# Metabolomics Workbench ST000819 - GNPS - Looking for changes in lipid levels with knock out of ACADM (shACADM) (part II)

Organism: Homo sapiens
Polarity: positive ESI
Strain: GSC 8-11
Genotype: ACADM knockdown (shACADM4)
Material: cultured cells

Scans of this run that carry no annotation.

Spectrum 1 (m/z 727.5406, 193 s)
309.2101	144
323.2121	24
323.2286	70
341.0903	23
383.2492	47
443.2729	276
607.4979	89
611.2780	60
667.5169	999
667.6902	25
710.5215	163

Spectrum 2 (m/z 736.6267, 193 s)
204.1919	231
205.2037	150
206.1557	33
206.2104	33
233.2028	153
234.2019	845
244.1955	36
250.1979	375
251.1789	37
308.0915	81
318.3309	103
346.3256	36
346.3380	43
351.1878	43
351.2193	58
351.3089	173
392.3333	624
408.2904	31
408.3165	93
409.3158	70
424.2776	32
736.6275	999

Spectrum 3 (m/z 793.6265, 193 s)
206.1506	34
220.1672	80
221.1751	530
222.1829	47
248.1619	22
249.1693	47
250.1780	440
266.1729	202
294.1675	55
334.3104	23
362.3040	217
408.3090	999
793.6288	568

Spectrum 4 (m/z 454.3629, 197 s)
69.0481	195
301.1417	30
413.2666	999
437.3464	37
454.3640	391

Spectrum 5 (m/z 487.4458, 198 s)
88.1155	30
100.1147	49
101.1099	79
102.1291	999
244.1908	45
487.4447	786

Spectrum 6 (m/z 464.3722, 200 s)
74.0983	660
88.1130	18
171.1384	24
223.0662	22
343.0186	29
423.3238	872
429.0884	26
429.3706	32
446.3725	77
447.1074	26
464.3748	999

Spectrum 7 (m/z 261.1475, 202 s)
88.1124	74
98.9757	999
99.9796	267
140.0015	334
141.0028	297
141.0350	60
158.9970	308
159.0321	313
160.0003	248
160.0355	234
200.0221	102
200.0578	92
200.9276	138
201.0129	70
201.0244	80
201.0640	148
201.1059	108
220.0209	50
226.1481	157
226.1839	123
242.9574	53
244.1193	110

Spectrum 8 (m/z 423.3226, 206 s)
59.0634	26
88.1099	27
135.1174	12
196.1594	11
210.1886	15
214.9905	16
257.0331	16
264.1997	21
280.1516	13
322.1864	37
340.1837	19
361.0301	19
363.0779	15
363.2289	37
365.3295	32
379.0525	15
388.3354	47
388.3742	15
405.3546	17
405.3682	107
406.3650	46
423.3246	999

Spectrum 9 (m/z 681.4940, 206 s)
89.0585	14
133.0870	40
184.0730	14
341.3313	22
372.3425	16
413.2633	33
423.2084	19
496.2773	49
496.3967	31
515.2205	14
515.2461	14
552.3239	64
552.3478	24
607.3878	20
608.3906	41
619.7551	15
664.4165	21
664.4385	70
664.4577	258
672.9749	48
672.9927	29
681.4913	999

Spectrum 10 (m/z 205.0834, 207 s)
82.0759	123
85.0067	438
88.1101	64
103.0056	551
118.0811	295
118.0930	221
118.1191	506
119.9773	223
123.0759	301
124.0816	605
127.9534	230
148.1145	248
149.0284	249
149.1112	83
152.0747	419
162.1358	259
163.9690	683
169.9612	89
170.0865	999
186.9943	93
188.0984	931
188.1406	279

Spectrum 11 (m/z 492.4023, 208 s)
88.1135	26
100.1143	34
101.1072	27
102.1279	999
149.0245	48
167.0330	32
251.0483	116
307.1079	280
333.2995	23
363.1703	520
391.2932	112
397.0781	34
419.2347	435
430.2563	100
432.2657	31
475.1981	29
475.2972	717
492.4044	819

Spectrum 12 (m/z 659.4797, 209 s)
89.0606	20
128.9551	12
133.0854	33
177.1197	21
199.1270	15
214.1204	8
221.1422	16
332.2945	10
349.2783	33
350.3158	10
350.3409	99
385.3745	69
473.4166	35
524.8332	49
539.2942	111
555.2547	50
597.2050	52
597.2430	52
599.2349	26
599.2913	56
650.9605	239
659.4830	999

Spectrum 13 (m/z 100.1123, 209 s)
53.0397	34
55.0579	999
55.0796	26
58.0330	49
58.0669	58
59.0508	45
59.0687	85
72.0855	79
83.0869	894
100.1144	959

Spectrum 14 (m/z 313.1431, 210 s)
59.0626	51
65.0413	29
84.0880	33
88.1133	22
91.0554	808
137.1006	21
149.0237	999
170.1155	23
191.1489	25
205.0857	282
212.0984	39
239.0681	83
295.1722	41
296.1769	21
296.1939	21
296.2323	72
296.3008	21
313.1443	397

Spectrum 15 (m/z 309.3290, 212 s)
59.0573	265
101.0610	173
123.0813	287
134.0891	399
166.0648	999
184.1007	117
189.1659	118
208.1432	248
209.1371	125
226.0706	583
235.1237	132
267.1442	282
291.2019	294

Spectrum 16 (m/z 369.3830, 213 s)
59.0631	512
59.0868	10
60.0670	63
60.0819	25
60.0874	14
71.0882	10
95.0871	15
254.2447	11
275.2707	44
293.2835	42
310.3104	296
311.3132	20
324.3278	377
369.3790	999

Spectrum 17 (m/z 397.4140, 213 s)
88.0777	91
88.1135	999
155.0300	21
173.0400	42
285.1655	39
323.2256	46
397.4139	239

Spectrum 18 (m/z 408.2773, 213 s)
57.0750	24
71.0872	30
113.1325	32
149.0232	999
167.0338	154
250.1759	20
261.1493	35
279.1595	109
346.2425	27
348.2577	178
391.2851	713
408.2790	317

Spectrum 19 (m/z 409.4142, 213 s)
57.0729	38
71.0853	40
83.0852	22
100.1133	406
113.1319	68
149.0232	999
150.0260	434
167.0336	167
168.0362	76
261.1541	57
262.1550	92
279.1640	57
280.1619	125
347.2499	25
348.2607	34
349.2583	186
391.2859	29
392.2867	918
409.4138	363

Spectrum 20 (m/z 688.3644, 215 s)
105.0695	63
129.0565	21
233.0982	18
245.1001	21
271.1345	35
285.1699	78
379.3170	29
391.1931	28
395.2090	37
403.2163	45
411.2032	36
413.2182	49
431.2285	282
465.1777	23
483.1864	31
511.2560	65
533.2789	30
549.2702	128
551.2891	440
653.4565	19
671.3444	615
688.3692	999

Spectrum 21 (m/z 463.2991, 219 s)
104.9935	74
329.2433	60
381.2976	999
403.2797	228
445.3697	52
463.2997	551

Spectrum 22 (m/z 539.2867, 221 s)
59.0634	83
181.0826	24
213.0032	65
283.0432	36
381.3024	81
405.2265	205
419.2364	36
465.1526	31
479.2662	999
495.2878	24
539.2841	383

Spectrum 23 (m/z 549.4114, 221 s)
59.0682	47
128.9541	56
133.0871	170
317.1000	248
335.1149	34
368.3311	118
377.1213	48
391.3116	24
487.2560	54
489.2593	999
513.1846	153
513.3137	56
540.9052	381

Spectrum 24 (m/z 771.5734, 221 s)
59.0658	23
381.2978	60
413.2677	999
753.5223	29

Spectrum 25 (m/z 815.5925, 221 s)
59.0644	23
184.0831	60
323.2178	106
397.2755	98
413.2562	243
413.2716	120
414.2680	158
415.2693	181
457.2824	563
457.3155	63
489.3300	87
638.4770	75
755.5749	406
797.5932	28
815.5803	999

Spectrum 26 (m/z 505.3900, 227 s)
59.0619	58
59.0682	37
115.0866	28
133.0885	35
137.0970	35
165.0904	999
170.1443	21
177.1092	22
196.1657	37
213.1999	24
351.2086	23
422.2178	25
429.3723	300
445.0337	26
445.3092	43
447.3815	692
470.3176	80
470.3561	49
488.3676	45
488.4019	27
496.8755	89
505.3864	484

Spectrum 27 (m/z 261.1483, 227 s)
88.1198	82
98.9754	999
99.9808	324
140.0044	458
141.0076	185
142.0801	70
145.0905	70
159.0012	267
159.9705	74
160.0020	416
160.0383	351
180.9671	131
200.0615	165
201.0374	249
201.0602	83
219.0421	115
219.1204	87
220.0197	87
220.0631	231
226.1472	117
226.1761	205
244.1791	122

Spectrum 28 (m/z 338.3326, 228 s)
59.0668	24
71.0887	20
83.0876	45
100.0740	14
110.1056	18
121.1025	18
123.1139	29
133.1000	14
156.1379	18
209.1343	14
227.2231	21
236.1425	25
237.1356	18
265.2448	19
280.0934	24
293.1685	16
302.2844	16
303.2861	26
303.3004	48
321.1880	17
321.3042	310
338.3355	999

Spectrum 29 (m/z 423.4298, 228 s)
88.0782	145
88.1132	999
125.0620	36
387.3287	48
405.3181	30
405.3376	87
423.4312	386

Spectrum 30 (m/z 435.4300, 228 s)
59.0627	24
83.0869	70
88.1163	38
100.1121	751
127.0877	35
352.1911	58
375.2731	570
375.3084	59
435.4311	999

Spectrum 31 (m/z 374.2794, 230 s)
83.0821	214
88.1099	147
88.1188	221
97.1033	116
100.1105	39
121.1070	43
123.1127	43
251.2796	62
265.2516	255
321.3448	140
339.2474	289
339.3683	72
357.2043	74
357.2376	148
357.2963	999
357.3604	148

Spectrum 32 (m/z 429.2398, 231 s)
57.0715	7
59.0624	20
59.0673	8
88.1131	31
102.1286	9
109.0943	8
137.0924	20
149.0953	8
165.0899	246
177.0864	25
177.0975	8
179.0997	10
191.1024	31
205.1256	23
264.9919	15
309.1707	25
341.0152	24
368.9917	6
369.0323	6
383.3233	24
394.3111	7
429.2396	999

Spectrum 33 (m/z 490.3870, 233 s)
83.0870	25
99.0924	17
100.1129	390
149.0231	20
165.0878	17
207.1006	79
318.1105	10
391.2814	21
391.2950	11
455.3373	16
455.3792	43
472.4387	9
473.1599	9
473.2397	9
473.3041	32
473.3950	158
473.4272	9
490.3916	999

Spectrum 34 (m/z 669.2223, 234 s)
59.0630	153
279.0853	28
279.0938	72
453.4191	5
564.9862	6
606.9064	18
607.2733	23
625.0969	18
651.4410	24
669.2246	999

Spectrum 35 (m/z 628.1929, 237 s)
73.0475	27
149.0480	25
207.0294	33
223.0631	242
241.0705	47
266.9976	188
281.0508	123
297.0857	66
341.0159	136
341.0351	26
355.0706	824
371.1004	999
383.2336	42
383.2537	38
400.9855	38
429.0869	140
439.3416	118
445.1184	293
568.2753	24
593.1485	59
611.4902	31
628.1970	782

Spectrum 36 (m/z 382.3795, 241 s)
59.0631	999
88.1131	93
280.1668	22
281.2486	22
324.3260	28
365.2245	22
365.2807	35
365.3117	22
365.3422	49
382.3792	815

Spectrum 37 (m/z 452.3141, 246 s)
59.0621	43
60.0639	32
133.0886	50
239.1466	254
250.1542	52
265.1783	544
294.1797	89
310.1808	56
338.1673	70
351.2574	68
406.3028	64
411.3152	48
411.3765	106
416.3412	29
417.3123	36
417.3758	36
421.2369	29
434.3776	44
435.2119	29
435.3401	49
435.3602	197
452.3133	999

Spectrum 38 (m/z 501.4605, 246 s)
88.0777	34
88.1135	735
111.0918	22
413.2811	24
501.4612	999

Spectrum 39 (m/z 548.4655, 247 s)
88.1130	260
102.1297	10
132.1387	9
157.0812	8
204.9774	15
273.1671	7
315.2090	14
317.1038	7
369.3569	8
383.3478	8
489.2363	13
489.2597	22
507.2051	37
530.3950	14
531.3478	37
548.4647	999

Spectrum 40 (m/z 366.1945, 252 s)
88.1130	353
181.0604	22
201.0456	104
223.1065	61
279.0922	999
282.1830	41
324.1878	31
331.2576	21
349.2038	23
349.2592	22
349.2946	61

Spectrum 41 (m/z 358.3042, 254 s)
88.1139	49
152.0621	21
165.0693	21
228.0903	21
229.0397	28
256.9647	149
341.0928	999
341.2333	45
341.3490	23
358.3073	746

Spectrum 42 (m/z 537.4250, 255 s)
59.0630	124
59.0727	16
74.1044	14
88.1208	7
146.1268	6
146.1515	28
147.0666	16
281.0510	22
282.0425	23
282.0594	12
342.0195	22
365.1834	9
417.3658	14
445.3734	193
445.3990	10
475.7893	10
478.2492	10
479.3641	20
504.1189	26
505.4856	21
520.1284	16
537.4236	999

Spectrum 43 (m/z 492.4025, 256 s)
88.1127	27
101.1092	26
102.1284	999
149.0218	26
251.0450	58
307.1084	113
363.1719	320
391.2859	41
419.2353	214
475.1788	23
475.2964	459
492.4047	748

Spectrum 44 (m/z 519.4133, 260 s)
59.0645	188
101.1113	8
129.1022	38
129.1356	18
180.9759	7
181.9825	10
238.1299	6
334.2992	10
360.3162	11
361.3158	24
361.3333	64
368.3319	15
399.2762	11
413.2691	80
424.3622	16
459.2924	16
484.3612	50
489.2531	8
501.3492	34
502.3072	9
517.7420	35
519.4154	999

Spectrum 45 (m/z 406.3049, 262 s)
59.0650	13
69.0458	58
84.0828	15
88.1132	26
149.0230	78
152.1053	17
207.0140	14
219.0860	20
223.0659	30
227.1293	25
297.0907	19
323.1807	18
346.3643	25
371.2502	69
371.2966	19
371.3239	39
376.3049	39
388.3268	26
389.1895	13
389.2215	20
389.3163	22
406.3085	999

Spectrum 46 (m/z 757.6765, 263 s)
184.0809	22
338.3366	37
338.3559	14
355.3749	33
360.3208	22
390.3315	54
419.3170	73
420.2496	14
420.3298	569
420.4019	25
598.5018	18
616.4557	18
616.5102	16
684.4730	42
740.5688	30
757.6653	999

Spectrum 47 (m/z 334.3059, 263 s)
69.0747	25
84.0861	20
123.1112	8
251.0639	47
299.2119	115
334.3059	999

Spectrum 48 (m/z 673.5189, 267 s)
184.0724	348
301.2858	16
319.2988	48
335.1099	10
335.1300	13
336.1351	13
336.3225	115
338.3410	61
655.5076	42
656.6262	14
656.6500	23
671.3868	9
673.5266	999

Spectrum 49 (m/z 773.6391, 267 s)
376.2885	103
436.3102	999
773.6464	652

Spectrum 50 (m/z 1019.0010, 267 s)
343.3473	39
344.3498	999
681.6838	930

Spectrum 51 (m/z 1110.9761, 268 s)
376.2895	31
436.3094	711
773.6444	999
1110.9792	623

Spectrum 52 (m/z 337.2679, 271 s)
59.0633	287
84.0812	99
95.0837	56
100.1100	38
194.0917	79
201.0446	184
212.1328	37
214.9526	51
216.9474	75
236.1396	194
250.1575	30
250.2283	40
254.1479	232
277.1899	32
279.0930	867
295.1698	98
295.2119	43
303.3063	77
319.2192	107
320.2990	226
321.3195	159
337.2711	999

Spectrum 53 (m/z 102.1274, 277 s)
58.0696	95
60.0484	699
60.0838	171
72.0842	22
74.0986	66
84.0842	15
102.1295	999

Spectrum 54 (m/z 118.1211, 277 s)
58.0689	166
59.0733	22
72.0833	168
74.0615	35
76.0760	21
86.0985	860
100.1100	43
100.1196	18
101.1217	117
118.1236	999

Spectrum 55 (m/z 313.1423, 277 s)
59.0655	53
91.0548	724
121.0277	53
133.0953	24
149.0253	999
175.1089	36
183.1059	37
205.0866	415
207.1128	39
239.0655	42
271.1566	34
296.1489	24
296.1883	35
296.2301	106
313.1453	578

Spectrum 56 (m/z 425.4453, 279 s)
88.0774	56
88.1134	999
240.1488	27
425.4472	404

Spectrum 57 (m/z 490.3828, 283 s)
74.0960	13
83.0864	22
100.1132	471
165.0896	81
207.0989	129
377.1850	38
378.1931	62
391.2755	15
429.3613	81
429.3756	129
455.2488	16
455.3552	105
473.2950	21
473.3410	21
473.3960	209
490.3847	999

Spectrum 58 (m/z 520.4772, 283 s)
59.0620	17
59.0656	8
74.0980	259
89.0616	18
102.1283	56
132.1418	6
133.0845	6
165.0931	10
264.2690	29
447.3547	11
447.3845	254
462.3647	5
503.3011	79
503.3276	31
520.4734	999

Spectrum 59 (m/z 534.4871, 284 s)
88.1134	751
447.3827	290
532.7860	17
534.4858	999

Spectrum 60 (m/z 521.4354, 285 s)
59.0637	112
59.0741	23
74.0982	110
75.0974	5
75.1029	14
88.1116	9
89.1200	9
102.1258	27
210.1863	32
305.2095	6
448.3831	159
521.4364	999

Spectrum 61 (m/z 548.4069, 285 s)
101.1099	14
102.1288	147
149.0605	6
181.0869	13
376.3946	155
389.3715	8
394.4061	115
447.3808	280
448.3719	13
448.3940	31
449.3917	47
474.3621	35
489.2402	11
530.4022	59
530.4276	9
546.6572	12
548.4061	999

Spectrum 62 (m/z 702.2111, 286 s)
125.0014	33
184.0736	884
223.0646	109
266.9985	97
281.0507	111
297.0799	90
341.0198	186
355.0701	384
369.2234	22
371.1004	477
415.0371	36
429.0886	253
445.1214	305
463.1324	50
467.3873	30
519.1390	64
667.1682	113
667.4932	25
685.4454	41
685.5179	51
700.2590	26
702.2126	999

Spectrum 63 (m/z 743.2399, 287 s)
59.0613	85
59.0699	13
194.9981	15
222.0151	8
262.1747	9
390.3204	22
560.4865	155
571.4590	152
628.5420	14
658.4517	28
658.4752	42
661.4811	14
684.4425	29
684.4743	248
713.3630	58
743.2415	999
